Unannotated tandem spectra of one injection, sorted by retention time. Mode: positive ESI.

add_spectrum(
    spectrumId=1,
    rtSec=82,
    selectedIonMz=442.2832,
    mz=np.array([230.115, 244.128, 231.119, 213.098, 233.069, 88.058, 329.185, 214.086, 70.070, 212.113, 186.174, 317.209, 198.137, 185.174]),
    intensity=np.array([999, 235, 204, 175, 125, 96, 96, 88, 82, 82, 76, 71, 62, 57])
)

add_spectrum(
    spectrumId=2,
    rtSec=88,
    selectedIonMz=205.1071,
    mz=np.array([118.068, 146.064, 143.076, 91.056, 115.057, 144.082, 142.067, 159.097, 130.068, 160.107, 132.081, 170.068, 117.062, 116.062, 147.067, 67.952, 133.084, 145.091, 161.084, 171.073, 158.049, 155.066, 178.029, 129.056]),
    intensity=np.array([999, 940, 490, 311, 257, 239, 219, 167, 113, 77, 74, 74, 70, 62, 51, 47, 46, 42, 41, 41, 39, 36, 34, 33])
)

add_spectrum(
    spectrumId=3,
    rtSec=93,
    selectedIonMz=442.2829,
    mz=np.array([230.117, 231.125, 185.167, 213.097, 188.075, 173.136, 70.068, 200.080, 86.095, 87.056, 269.096, 133.062, 233.076, 251.087, 186.096, 214.105, 391.178, 116.076, 169.136]),
    intensity=np.array([999, 262, 197, 121, 107, 100, 97, 89, 84, 76, 76, 66, 60, 60, 58, 55, 55, 50, 50])
)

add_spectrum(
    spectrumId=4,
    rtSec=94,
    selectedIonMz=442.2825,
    mz=np.array([230.113, 213.095, 185.169, 214.099, 86.099, 233.076, 231.116, 244.132, 332.896, 169.135, 232.116, 215.094, 173.130, 70.070, 230.039, 235.997, 245.132, 134.071, 185.089, 210.094, 329.184, 338.221, 298.125, 352.112, 326.207, 229.951]),
    intensity=np.array([999, 427, 252, 190, 187, 173, 136, 122, 110, 108, 105, 102, 96, 91, 88, 82, 82, 76, 76, 71, 65, 65, 62, 62, 59, 37])
)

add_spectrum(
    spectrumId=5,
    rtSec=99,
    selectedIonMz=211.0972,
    mz=np.array([168.070, 196.068, 183.095, 169.077, 197.067, 184.087, 117.067, 115.048, 182.088, 167.078, 141.054, 151.107, 181.073, 179.051, 195.776, 165.155, 192.065, 142.055, 185.080, 80.900, 140.041]),
    intensity=np.array([999, 437, 237, 223, 117, 50, 37, 33, 30, 29, 28, 28, 28, 25, 24, 23, 22, 21, 20, 19, 19])
)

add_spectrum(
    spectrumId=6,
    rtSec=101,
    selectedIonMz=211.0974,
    mz=np.array([168.072, 196.065, 183.093, 169.074, 182.085, 197.068, 181.077, 154.075, 197.143, 184.098, 140.059, 194.076, 195.036, 86.101, 77.043, 118.062, 143.072, 106.068, 144.068, 129.012, 95.052, 110.064, 141.061, 98.052, 168.220, 183.225]),
    intensity=np.array([999, 605, 367, 205, 124, 103, 82, 51, 49, 48, 38, 38, 37, 36, 35, 33, 33, 31, 28, 26, 25, 25, 25, 24, 23, 20])
)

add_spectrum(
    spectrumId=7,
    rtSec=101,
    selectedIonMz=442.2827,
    mz=np.array([230.115, 244.131, 233.072, 213.103, 185.168, 147.080, 231.114, 130.050, 227.105, 173.133, 197.134, 245.137, 283.891, 86.101, 181.078, 291.144, 128.109, 211.010, 234.072, 329.185, 185.089, 133.066, 247.113, 413.229, 167.086, 326.207, 148.081, 169.127, 229.121, 156.123, 201.128, 198.137, 232.969, 243.981]),
    intensity=np.array([999, 570, 348, 201, 195, 147, 125, 98, 86, 85, 75, 69, 50, 48, 48, 45, 44, 44, 41, 41, 37, 35, 35, 35, 34, 34, 33, 33, 33, 28, 28, 27, 24, 23])
)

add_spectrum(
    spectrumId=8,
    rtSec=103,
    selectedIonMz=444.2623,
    mz=np.array([244.133, 147.078, 230.114, 173.133, 70.069, 86.100, 245.136, 233.067, 227.106, 169.135, 185.166, 130.052, 213.102, 232.115, 231.116, 171.072, 333.047, 178.062, 197.126, 198.119, 201.124, 133.062, 367.208, 326.691, 183.154, 425.170, 340.169, 115.088, 228.119, 329.184, 71.076, 199.125, 207.074, 283.086, 317.288, 354.172]),
    intensity=np.array([999, 337, 291, 218, 187, 93, 86, 83, 75, 71, 65, 64, 59, 58, 41, 40, 40, 37, 36, 36, 35, 34, 34, 33, 31, 31, 28, 27, 27, 27, 26, 26, 26, 24, 24, 24])
)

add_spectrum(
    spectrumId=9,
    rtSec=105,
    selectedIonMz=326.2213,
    mz=np.array([213.123, 86.100, 190.038, 116.070, 110.077, 100.025, 156.075, 224.106, 273.126, 222.106, 70.064, 98.067, 101.073, 140.003, 128.058, 150.128, 179.042, 254.156, 230.158, 164.043, 197.125, 183.151, 149.037]),
    intensity=np.array([999, 193, 141, 123, 110, 89, 89, 89, 86, 83, 81, 76, 76, 73, 68, 68, 68, 68, 57, 55, 55, 52, 50])
)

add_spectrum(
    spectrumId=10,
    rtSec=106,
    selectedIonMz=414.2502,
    mz=np.array([244.133, 245.135, 213.126, 147.075, 143.118, 227.101, 130.054, 214.130, 171.154, 70.070, 237.075, 116.075, 112.113, 302.145, 229.115, 344.936, 211.130, 147.129, 198.128, 199.126, 155.081, 167.127, 195.116, 84.049, 159.084, 162.089, 392.149, 348.116, 276.158, 219.110, 235.126, 239.131, 148.081, 197.125, 299.171, 317.141]),
    intensity=np.array([999, 319, 287, 242, 219, 207, 148, 148, 136, 124, 124, 118, 109, 106, 100, 95, 92, 89, 83, 83, 80, 80, 80, 77, 77, 77, 74, 71, 68, 65, 65, 65, 62, 62, 59, 59])
)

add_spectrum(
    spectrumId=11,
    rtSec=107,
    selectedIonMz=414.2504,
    mz=np.array([244.133, 147.080, 213.126, 143.121, 227.108, 245.138, 130.053, 70.070, 214.130, 226.131, 198.120, 173.096, 86.098, 171.118, 181.104, 197.125, 283.140, 144.121, 187.115, 153.001, 200.071, 228.116, 146.955]),
    intensity=np.array([999, 337, 325, 164, 153, 146, 144, 128, 103, 76, 67, 49, 47, 44, 44, 42, 41, 38, 38, 33, 33, 27, 20])
)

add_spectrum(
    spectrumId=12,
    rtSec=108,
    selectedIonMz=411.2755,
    mz=np.array([213.125, 244.133, 147.079, 227.108, 86.099, 171.157, 116.075, 212.967, 215.132, 109.997, 115.095, 141.107, 221.148, 174.988, 170.140, 209.134, 130.053, 409.170, 216.143, 171.048, 199.144, 230.042, 268.176, 156.107, 169.102, 214.135, 245.133]),
    intensity=np.array([999, 930, 583, 214, 156, 133, 130, 130, 124, 113, 107, 107, 101, 98, 92, 92, 87, 87, 78, 75, 75, 75, 75, 66, 66, 61, 55])
)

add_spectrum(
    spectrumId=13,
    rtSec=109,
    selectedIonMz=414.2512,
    mz=np.array([244.134, 213.126, 147.081, 227.107, 245.138, 130.058, 86.098, 140.086, 143.120, 198.130, 116.069, 171.152, 229.146, 359.109, 144.129, 70.070, 301.104, 72.085, 101.074, 359.664, 148.078, 158.089, 169.061, 172.150, 296.169, 125.075, 204.113, 251.107, 355.145, 356.925, 237.125, 87.104, 199.117, 159.092, 166.049, 300.132]),
    intensity=np.array([999, 388, 278, 162, 139, 107, 67, 54, 51, 44, 43, 43, 42, 40, 38, 36, 36, 35, 34, 34, 33, 33, 33, 33, 33, 31, 31, 30, 30, 30, 29, 28, 27, 25, 25, 23])
)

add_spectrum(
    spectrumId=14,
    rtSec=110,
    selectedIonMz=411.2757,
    mz=np.array([213.124, 244.131, 147.079, 214.125, 289.136, 266.113, 215.134, 300.165, 189.065, 296.147, 306.136, 102.056, 130.057, 268.991, 72.096, 199.148, 173.130, 227.108, 319.154, 86.095, 154.067, 152.111, 136.079, 116.069, 203.103, 172.163, 185.089, 259.787, 297.190, 365.186, 291.133, 196.088, 299.095, 253.101]),
    intensity=np.array([999, 465, 134, 121, 101, 90, 83, 77, 75, 72, 72, 70, 70, 70, 68, 68, 64, 64, 64, 61, 61, 59, 57, 55, 55, 53, 53, 53, 50, 48, 46, 44, 44, 42])
)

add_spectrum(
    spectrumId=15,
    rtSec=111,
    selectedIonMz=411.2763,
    mz=np.array([213.126, 214.130, 171.147, 116.075, 70.069, 72.085, 312.189, 167.071, 312.110, 227.065, 71.060, 179.096, 156.093, 86.101, 378.114, 199.135, 304.110, 339.230, 235.117, 168.076, 164.084, 340.041, 147.083, 180.085, 314.152, 369.132, 87.050, 240.138, 381.145, 223.173, 249.161, 215.132, 251.097, 342.195, 170.074, 176.112]),
    intensity=np.array([999, 151, 102, 91, 87, 49, 36, 35, 32, 31, 28, 27, 25, 24, 24, 24, 23, 23, 22, 21, 19, 19, 19, 19, 19, 19, 18, 18, 18, 17, 17, 16, 16, 16, 15, 15])
)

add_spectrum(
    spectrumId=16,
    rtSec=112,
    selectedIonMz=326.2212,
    mz=np.array([213.126, 172.039, 183.151, 152.072, 86.095, 181.095, 190.051, 191.033, 116.069, 211.093, 158.081, 189.117, 137.070, 214.114, 119.047, 110.071, 147.029, 197.125, 96.049, 98.065, 217.119, 174.012, 71.001, 84.084, 140.011, 146.033, 157.105, 194.094, 132.093, 160.043, 212.104, 215.147, 213.024, 262.104, 129.078, 130.086]),
    intensity=np.array([999, 294, 225, 178, 150, 144, 142, 122, 111, 111, 103, 97, 94, 92, 89, 83, 83, 83, 80, 80, 80, 75, 72, 72, 72, 69, 69, 69, 67, 67, 64, 61, 58, 58, 55, 53])
)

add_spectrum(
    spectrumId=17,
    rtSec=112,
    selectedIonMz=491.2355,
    mz=np.array([229.157, 244.135, 182.048, 171.077, 217.137, 120.082, 70.071, 341.191, 154.051, 245.132, 230.155, 263.075, 221.063, 187.106, 382.216, 199.068, 246.053, 183.152, 139.053, 232.165, 296.126, 231.165, 120.009, 412.219, 111.056, 147.086, 255.113, 181.068, 366.198, 148.027, 196.115, 250.118, 471.133, 201.128, 376.158, 428.121]),
    intensity=np.array([999, 429, 352, 340, 285, 169, 165, 162, 147, 147, 124, 116, 114, 107, 93, 89, 89, 87, 82, 80, 76, 73, 69, 69, 67, 67, 67, 65, 62, 60, 60, 60, 60, 58, 58, 58])
)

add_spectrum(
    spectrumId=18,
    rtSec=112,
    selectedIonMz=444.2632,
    mz=np.array([244.132, 147.079, 227.107, 173.135, 245.118, 231.108, 213.127, 148.075, 230.112, 84.043, 326.139, 246.130, 288.064, 70.070, 127.094, 343.222, 185.167, 226.115, 217.138, 413.190, 99.059, 195.077, 118.090, 182.109, 197.089, 277.134, 171.114, 441.265, 300.165, 130.050, 157.137, 174.163, 175.115, 201.123, 96.049, 215.984]),
    intensity=np.array([999, 191, 191, 187, 174, 150, 128, 99, 99, 88, 88, 81, 79, 75, 75, 75, 68, 68, 66, 66, 62, 62, 59, 59, 59, 59, 57, 55, 53, 51, 51, 51, 51, 51, 48, 46])
)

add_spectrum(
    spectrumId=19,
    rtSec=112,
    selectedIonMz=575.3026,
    mz=np.array([245.132, 428.215, 217.138, 331.162, 575.295, 120.088, 226.121, 260.127, 218.135, 199.135, 234.115, 429.214, 70.064, 187.105, 292.070, 227.100, 437.190, 314.149, 315.139, 344.222, 228.113, 235.110, 295.188, 442.247, 129.114, 315.668, 324.173, 216.100, 102.056, 113.067, 470.223, 155.121, 167.086, 203.140, 214.095, 244.186]),
    intensity=np.array([999, 782, 579, 322, 152, 144, 144, 144, 141, 130, 127, 114, 100, 100, 100, 95, 95, 92, 92, 89, 87, 87, 87, 87, 84, 84, 84, 81, 76, 76, 76, 73, 73, 73, 73, 73])
)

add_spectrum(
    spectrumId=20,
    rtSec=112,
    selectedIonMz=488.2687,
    mz=np.array([217.136, 229.156, 341.191, 182.047, 244.135, 120.083, 245.118, 203.104, 147.078, 324.162, 140.079, 373.190, 155.082, 221.060, 230.110, 102.056, 84.049, 86.101, 376.194, 71.076, 278.175, 199.101, 70.070, 312.189, 357.167, 181.108, 223.058, 361.214, 183.155, 264.079, 274.139, 288.172, 391.202, 295.073, 171.074, 292.037]),
    intensity=np.array([999, 508, 505, 357, 279, 236, 129, 115, 113, 110, 107, 107, 105, 105, 102, 99, 97, 94, 89, 86, 86, 83, 81, 81, 81, 78, 78, 75, 72, 72, 72, 72, 72, 70, 67, 67])
)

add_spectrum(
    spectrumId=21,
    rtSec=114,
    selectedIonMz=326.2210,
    mz=np.array([213.127, 214.125, 116.072, 215.132, 172.050, 190.042, 197.071, 114.099, 199.081, 209.116, 144.075, 229.157, 157.113, 185.054, 84.043, 126.068, 171.073, 240.148, 217.100, 183.149, 86.097, 146.029, 183.056, 225.071, 260.091, 323.175, 159.044, 245.173, 205.080, 189.073, 91.056, 83.094, 273.073, 276.105, 148.027, 169.169]),
    intensity=np.array([999, 302, 268, 239, 216, 153, 153, 145, 145, 142, 134, 134, 130, 127, 123, 123, 123, 119, 116, 112, 108, 108, 108, 104, 97, 97, 93, 93, 89, 86, 82, 78, 78, 78, 75, 75])
)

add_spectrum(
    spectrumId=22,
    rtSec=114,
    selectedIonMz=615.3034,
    mz=np.array([247.114, 369.178, 351.172, 240.137, 358.146, 129.102, 195.114, 248.116, 286.138, 466.228, 467.253, 70.070, 209.091, 323.188, 337.190, 425.421, 130.108, 368.145, 134.049, 371.186, 217.081, 341.189, 241.087, 104.056, 222.128, 181.103, 370.189, 246.132, 266.103, 495.189, 150.062, 201.106, 539.177, 153.096, 352.160, 359.145]),
    intensity=np.array([999, 217, 107, 97, 77, 66, 66, 66, 63, 62, 46, 45, 42, 41, 38, 37, 36, 35, 32, 32, 31, 31, 30, 29, 29, 28, 28, 26, 26, 26, 26, 26, 26, 25, 25, 25])
)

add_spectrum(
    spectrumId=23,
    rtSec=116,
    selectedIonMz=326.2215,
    mz=np.array([213.128, 98.065, 70.070, 190.039, 214.134, 116.076, 86.101, 146.025, 183.151, 229.157, 215.131, 172.046, 276.179, 239.102, 137.010, 217.072, 322.182, 304.143, 99.084, 232.786, 158.089, 228.190, 146.079, 251.036, 72.085, 207.093, 133.062, 157.049, 240.197, 311.108, 136.012, 174.045, 192.048, 210.101, 230.168, 117.073]),
    intensity=np.array([999, 199, 179, 122, 122, 90, 86, 86, 86, 82, 81, 67, 59, 54, 51, 51, 51, 49, 46, 45, 44, 44, 41, 41, 37, 37, 35, 35, 35, 35, 33, 33, 33, 33, 33, 32])
)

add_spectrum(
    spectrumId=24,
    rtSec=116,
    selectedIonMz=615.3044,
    mz=np.array([247.115, 248.118, 369.184, 351.167, 129.106, 286.141, 249.110, 358.147, 376.151, 209.098, 341.174, 352.184, 181.107, 240.137, 150.059, 223.110, 370.181, 258.112, 229.156, 168.101, 212.120, 242.088, 298.048, 199.108, 309.188, 333.160, 84.084, 439.244, 466.244, 428.476, 211.955, 70.070, 230.120, 237.125, 306.147, 342.128]),
    intensity=np.array([999, 264, 220, 206, 107, 105, 99, 99, 89, 88, 88, 83, 78, 77, 72, 72, 69, 66, 63, 55, 50, 50, 50, 48, 48, 48, 47, 45, 45, 44, 43, 41, 41, 41, 41, 41])
)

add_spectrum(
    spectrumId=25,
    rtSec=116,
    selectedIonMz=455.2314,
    mz=np.array([215.144, 213.087, 70.070, 183.147, 181.098, 245.118, 241.087, 142.131, 156.107, 211.143, 118.089, 120.079, 227.112, 292.135, 341.197, 392.124, 147.113, 169.135, 210.113, 281.138, 173.105, 355.181, 357.214, 170.140, 167.082, 373.209, 451.148, 216.139]),
    intensity=np.array([999, 223, 193, 187, 116, 108, 90, 87, 85, 82, 80, 69, 69, 69, 67, 64, 62, 59, 59, 56, 54, 54, 54, 51, 49, 49, 49, 46])
)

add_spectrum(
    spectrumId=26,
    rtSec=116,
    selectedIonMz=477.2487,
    mz=np.array([229.158, 157.096, 378.129, 379.133, 151.062, 214.060, 216.058, 168.072, 124.051, 230.164, 297.047, 249.107, 217.114, 250.098, 150.063, 202.096, 96.087, 182.117, 154.075, 167.077, 185.063, 297.223, 219.081, 301.104, 350.177, 320.670, 148.066, 205.066, 267.136, 170.140, 314.151, 201.082, 221.108, 245.073, 179.081, 233.078]),
    intensity=np.array([999, 365, 304, 232, 191, 172, 160, 158, 152, 133, 116, 108, 105, 105, 102, 100, 97, 94, 91, 91, 91, 91, 89, 89, 89, 86, 83, 83, 83, 80, 80, 77, 77, 77, 75, 75])
)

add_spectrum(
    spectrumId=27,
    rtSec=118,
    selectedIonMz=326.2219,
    mz=np.array([213.126, 70.068, 116.072, 183.150, 214.128, 86.098, 229.158, 211.144, 180.110, 186.166, 185.165, 215.142, 172.047, 195.113, 98.063, 212.137, 223.086, 120.051, 264.100, 126.061, 199.117, 146.026, 301.127, 151.036, 248.146, 236.106, 191.037, 246.112, 163.081, 179.119, 303.155, 137.010, 244.126, 279.026, 221.073, 167.078]),
    intensity=np.array([999, 191, 117, 83, 68, 63, 55, 54, 53, 48, 38, 35, 33, 32, 32, 28, 26, 25, 25, 24, 24, 23, 23, 22, 22, 21, 20, 20, 20, 20, 20, 19, 19, 18, 17, 16])
)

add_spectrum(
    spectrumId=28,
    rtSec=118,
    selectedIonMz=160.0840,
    mz=np.array([160.080, 117.058, 132.077, 105.066, 118.067, 158.077, 77.038, 91.056, 95.053, 106.075, 92.056, 79.054, 96.056, 115.055, 129.049, 120.044, 144.053, 130.072, 116.055]),
    intensity=np.array([999, 99, 44, 39, 39, 36, 31, 31, 30, 29, 27, 26, 26, 26, 26, 24, 24, 19, 18])
)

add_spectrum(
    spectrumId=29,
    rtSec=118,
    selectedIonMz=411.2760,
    mz=np.array([213.125, 116.074, 70.070, 214.129, 171.160, 202.079, 152.159, 215.149, 158.121, 163.122, 182.109, 170.140, 217.072, 308.136, 387.155, 216.114, 268.041, 290.167, 361.687, 363.666, 147.044, 229.164, 272.179, 212.095, 194.130, 199.147, 210.150, 282.091, 150.129]),
    intensity=np.array([999, 198, 133, 109, 94, 80, 73, 73, 67, 64, 60, 52, 47, 47, 47, 45, 45, 45, 45, 45, 43, 43, 43, 41, 39, 39, 39, 39, 37])
)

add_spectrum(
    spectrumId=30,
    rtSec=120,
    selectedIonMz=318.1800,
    mz=np.array([300.175, 244.168, 255.120, 227.122, 120.079, 70.070, 301.174, 130.065, 185.101, 217.136, 173.130, 126.048, 230.110, 142.085, 212.076, 256.157, 315.102, 287.134, 102.056, 112.085, 125.074, 135.096, 151.068, 167.086, 216.115, 228.117, 145.080, 155.090, 282.161, 283.145, 181.100, 209.098, 203.109, 229.125, 143.090, 201.092]),
    intensity=np.array([999, 417, 245, 209, 183, 173, 131, 118, 118, 118, 103, 98, 98, 95, 95, 90, 90, 88, 85, 85, 82, 82, 82, 82, 82, 80, 77, 77, 77, 77, 75, 75, 72, 72, 70, 70])
)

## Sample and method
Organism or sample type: Pseudomonas aeruginosa
Instrument: microTOF LC
Study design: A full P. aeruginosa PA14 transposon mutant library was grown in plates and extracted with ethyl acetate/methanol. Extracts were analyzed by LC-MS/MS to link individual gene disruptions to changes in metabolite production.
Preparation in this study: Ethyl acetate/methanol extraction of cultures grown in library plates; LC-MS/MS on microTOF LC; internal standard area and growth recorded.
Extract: ethyl acetate/methanol
Strain: PA14
Genotype: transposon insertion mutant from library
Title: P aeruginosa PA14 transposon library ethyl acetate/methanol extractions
